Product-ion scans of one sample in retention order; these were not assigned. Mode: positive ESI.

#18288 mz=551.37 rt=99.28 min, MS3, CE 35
#M/Z	Relative
495.263	100

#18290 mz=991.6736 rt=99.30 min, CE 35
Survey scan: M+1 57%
#M/Z	Relative
478.404	32
479.419	7
496.290	100
497.311	17
510.312	9
679.337	18

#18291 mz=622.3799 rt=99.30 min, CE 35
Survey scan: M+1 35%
#M/Z	Relative
569.433	17
587.321	100

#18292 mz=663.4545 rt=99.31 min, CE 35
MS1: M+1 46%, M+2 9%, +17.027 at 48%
#M/Z	Relative
495.231	8
551.440	47
607.319	100

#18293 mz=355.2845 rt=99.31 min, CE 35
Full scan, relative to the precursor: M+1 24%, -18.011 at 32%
#M/Z	Relative
210.985	6
245.285	38
247.114	5
263.234	73
265.144	7
281.071	10
337.245	100

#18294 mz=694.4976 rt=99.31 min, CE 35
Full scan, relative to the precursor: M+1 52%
#M/Z	Relative
607.384	6
663.364	100

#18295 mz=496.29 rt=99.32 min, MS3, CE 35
#M/Z	Relative
184.084	70
240.169	5
478.405	100

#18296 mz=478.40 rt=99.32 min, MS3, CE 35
#M/Z	Relative
419.275	100
420.326	4

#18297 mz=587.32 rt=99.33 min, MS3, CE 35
#M/Z	Relative
313.264	10
331.206	7
413.367	100
469.243	17
487.369	7
569.323	30

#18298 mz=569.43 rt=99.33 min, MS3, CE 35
#M/Z	Relative
228.965	69
257.296	7
310.930	6
313.250	70
330.917	10
339.026	4
367.544	21
413.373	21
469.179	5
469.893	24
541.368	100
551.183	12

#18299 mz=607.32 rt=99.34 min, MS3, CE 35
#M/Z	Relative
495.219	26
551.382	100

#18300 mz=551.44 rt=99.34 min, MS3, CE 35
#M/Z	Relative
495.415	100

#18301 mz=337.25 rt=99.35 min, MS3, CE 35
#M/Z	Relative
109.076	9
116.995	5
121.242	21
135.343	10
160.897	18
163.269	9
178.667	6
199.168	10
241.408	5
243.307	11
245.319	100
263.298	69
295.165	8
319.368	27

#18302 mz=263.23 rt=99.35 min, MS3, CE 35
#M/Z	Relative
120.964	9
146.838	4
151.001	7
160.861	6
189.226	9
245.288	100

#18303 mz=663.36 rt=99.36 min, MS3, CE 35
#M/Z	Relative
551.302	37
607.333	100

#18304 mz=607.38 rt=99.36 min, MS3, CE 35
#M/Z	Relative
495.327	14
551.304	100

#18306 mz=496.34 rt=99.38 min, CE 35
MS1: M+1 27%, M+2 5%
#M/Z	Relative
183.995	96
478.407	100

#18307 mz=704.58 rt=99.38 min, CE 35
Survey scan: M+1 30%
#M/Z	Relative
559.715	6
560.889	6
563.547	21
626.556	12
685.538	100
686.538	63

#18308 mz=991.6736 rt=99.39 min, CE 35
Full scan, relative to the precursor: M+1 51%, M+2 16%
#M/Z	Relative
478.361	31
479.421	5
496.303	100
497.406	20
510.356	6
679.234	13
680.329	6

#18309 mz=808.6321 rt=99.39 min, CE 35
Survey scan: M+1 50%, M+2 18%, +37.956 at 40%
#M/Z	Relative
419.510	5
496.407	100

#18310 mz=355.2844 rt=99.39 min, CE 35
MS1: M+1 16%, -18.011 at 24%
#M/Z	Relative
245.266	30
263.137	71
265.307	7
281.139	15
314.176	5
337.353	100

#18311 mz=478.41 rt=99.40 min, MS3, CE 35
#M/Z	Relative
283.318	8
419.347	100

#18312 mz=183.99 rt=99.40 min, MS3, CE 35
#M/Z	Relative
60.009	11
85.990	100
124.926	45

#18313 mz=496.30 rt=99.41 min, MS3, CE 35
#M/Z	Relative
184.057	86
478.468	100

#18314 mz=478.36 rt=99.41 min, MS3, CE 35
#M/Z	Relative
283.285	7
419.322	100

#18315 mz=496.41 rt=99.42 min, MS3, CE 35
#M/Z	Relative
419.428	100
437.261	15
478.522	25

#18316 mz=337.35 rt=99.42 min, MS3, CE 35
#M/Z	Relative
133.209	7
136.874	23
161.022	6
166.940	7
172.971	5
175.356	36
189.250	4
203.156	21
245.527	7
263.324	100
283.293	4
319.709	10

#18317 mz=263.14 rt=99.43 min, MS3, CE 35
#M/Z	Relative
149.041	6
160.957	8
165.218	10
179.076	4
245.270	100

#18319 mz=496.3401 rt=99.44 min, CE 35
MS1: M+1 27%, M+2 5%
#M/Z	Relative
183.982	95
478.419	100

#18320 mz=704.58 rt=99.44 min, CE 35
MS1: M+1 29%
#M/Z	Relative
503.667	5
536.600	4
559.326	5
563.550	19
575.484	4
584.617	7
610.137	7
616.678	6
626.361	7
644.401	14
685.367	100
686.477	55

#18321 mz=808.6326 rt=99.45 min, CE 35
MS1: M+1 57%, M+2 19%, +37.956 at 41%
#M/Z	Relative
419.350	5
496.414	100

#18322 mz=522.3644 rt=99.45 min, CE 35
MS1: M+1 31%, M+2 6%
#M/Z	Relative
487.288	100
503.395	9
504.351	10
505.071	23

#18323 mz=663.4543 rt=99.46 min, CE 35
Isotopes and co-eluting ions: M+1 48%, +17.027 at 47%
#M/Z	Relative
551.284	49
607.349	100

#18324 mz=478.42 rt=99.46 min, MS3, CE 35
#M/Z	Relative
419.308	100

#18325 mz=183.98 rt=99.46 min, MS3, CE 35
#M/Z	Relative
59.995	12
85.881	100
103.944	5
125.008	42
165.957	5

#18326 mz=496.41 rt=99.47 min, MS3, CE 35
#M/Z	Relative
419.338	100
437.255	13
478.426	17

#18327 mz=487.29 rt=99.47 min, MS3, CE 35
#M/Z	Relative
231.087	35
272.925	4
313.276	100
369.359	33
387.177	34
469.148	96

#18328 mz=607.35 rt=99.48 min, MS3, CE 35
#M/Z	Relative
495.367	29
551.316	100

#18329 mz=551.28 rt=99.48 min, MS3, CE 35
#M/Z	Relative
495.359	100

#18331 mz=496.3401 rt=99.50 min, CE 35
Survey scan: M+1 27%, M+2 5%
#M/Z	Relative
184.091	95
478.412	100

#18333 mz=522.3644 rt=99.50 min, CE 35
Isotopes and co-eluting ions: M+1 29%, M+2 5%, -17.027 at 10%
#M/Z	Relative
487.321	100
503.744	8
504.814	47

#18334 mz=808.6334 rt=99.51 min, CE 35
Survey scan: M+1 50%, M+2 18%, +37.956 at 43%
#M/Z	Relative
419.474	6
496.426	100

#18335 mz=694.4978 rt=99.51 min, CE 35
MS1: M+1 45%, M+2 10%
#M/Z	Relative
607.418	8
663.338	100

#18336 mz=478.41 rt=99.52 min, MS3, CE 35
#M/Z	Relative
283.377	5
419.240	100

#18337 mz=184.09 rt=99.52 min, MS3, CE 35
#M/Z	Relative
60.032	4
85.887	100
124.949	53
166.001	10

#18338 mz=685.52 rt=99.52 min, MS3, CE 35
#M/Z	Relative
424.564	15
473.767	21
502.485	81
626.562	100

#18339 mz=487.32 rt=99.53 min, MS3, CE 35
#M/Z	Relative
175.279	7
213.463	12
231.146	10
313.634	18
369.355	22
387.126	31
469.069	100

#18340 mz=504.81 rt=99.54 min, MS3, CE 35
#M/Z	Relative
168.089	74
281.185	24
445.239	100

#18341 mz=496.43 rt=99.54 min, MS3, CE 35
#M/Z	Relative
419.332	100
437.214	15
478.447	25

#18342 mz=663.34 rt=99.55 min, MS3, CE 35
#M/Z	Relative
495.354	5
551.370	38
607.303	100

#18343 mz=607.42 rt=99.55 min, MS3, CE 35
#M/Z	Relative
495.426	53
551.269	100

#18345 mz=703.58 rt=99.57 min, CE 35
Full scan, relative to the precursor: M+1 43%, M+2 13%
#M/Z	Relative
279.293	4
337.266	6
526.080	8
685.518	100
686.401	4

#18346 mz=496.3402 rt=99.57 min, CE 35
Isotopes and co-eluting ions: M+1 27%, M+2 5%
#M/Z	Relative
183.993	100
185.064	15
478.414	65
479.400	82

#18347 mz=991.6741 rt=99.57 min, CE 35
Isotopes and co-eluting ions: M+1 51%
#M/Z	Relative
478.477	32
496.366	100
510.394	6
679.370	16

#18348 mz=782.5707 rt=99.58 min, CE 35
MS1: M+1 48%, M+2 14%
#M/Z	Relative
262.212	10
262.870	18
478.828	9
531.427	19
551.440	12
665.562	28
673.080	100
697.358	5
698.691	11
764.138	16
765.370	60

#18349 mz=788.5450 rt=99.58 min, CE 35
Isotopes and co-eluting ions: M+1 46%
#M/Z	Relative
603.615	100

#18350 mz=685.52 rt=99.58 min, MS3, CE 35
#M/Z	Relative
187.460	18
502.667	89
557.358	19
626.145	100

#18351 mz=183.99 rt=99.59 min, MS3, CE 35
#M/Z	Relative
86.029	100
124.954	44
166.130	13

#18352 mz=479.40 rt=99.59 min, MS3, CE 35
#M/Z	Relative
295.264	5
420.288	100

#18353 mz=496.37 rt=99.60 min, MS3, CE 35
#M/Z	Relative
184.031	99
478.464	100

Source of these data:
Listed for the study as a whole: food metagenome, blank sample
Acquired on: LTQ-FT (Thermo Fisher Scientific)
Sample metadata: organism: food metagenome; food: Bread
Title: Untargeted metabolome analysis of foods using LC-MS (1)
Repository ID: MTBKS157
